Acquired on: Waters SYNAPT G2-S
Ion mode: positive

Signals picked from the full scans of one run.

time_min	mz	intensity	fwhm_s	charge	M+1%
7.15	581.1393	1.1e3	21	-	-
7.15	633.0957	1.1e3	33	-	-
7.15	782.1557	1.0e3	34	-	-
7.15	744.2316	1.0e3	41	-	-
7.15	541.2589	7.7e2	41	-	-
7.15	171.1488	7.7e2	38	-	-
7.15	675.1043	7.5e2	22	-	-
7.15	715.1767	7.2e2	21	-	-
7.15	536.1661	7.1e2	66	-	-
7.21	198.1598	5.6e3	17	-	-
7.21	176.0652	2.6e3	24	-	-
7.21	192.0395	1.4e3	24	-	-
7.21	252.0510	1.0e3	29	-	-
7.21	346.3090	7.3e2	75	-	-
7.21	623.1703	7.0e2	50	-	-
7.29	112.8959	3.3e3	55	-	-
7.29	260.0521	3.0e3	17	-	-
7.29	226.0686	2.7e3	13	-	-
7.29	144.0655	2.3e3	17	-	-
7.29	114.8932	1.6e3	50	-	-
7.29	139.9144	1.2e3	46	-	-
7.29	126.0552	1.1e3	25	-	-
7.35	185.0918	5.7e3	13	-	-
7.35	165.0662	1.0e3	20	-	-
7.35	209.0088	7.4e2	49	-	-
7.35	177.0610	4.8e2	49	-	-
7.43	166.0840	3.8e3	15	-	-
7.43	208.0130	2.1e3	25	-	-
7.43	350.0259	3.8e2	17	-	-
7.49	218.1375	5.8e3	12	-	-
7.49	174.0385	5.6e3	12	-	-
7.49	190.0117	1.3e3	12	-	-
7.55	132.1021	2.7e3	15	-	-
7.55	459.4749	5.8e2	49	-	-
7.55	480.2780	4.2e2	32	-	-
7.63	141.0669	2.0e3	17	-	-
7.63	111.0552	1.4e3	17	-	-
7.69	248.0064	3.2e3	12	-	-
7.69	171.0760	2.9e3	22	-	-
7.69	365.1551	2.9e3	54	-	-
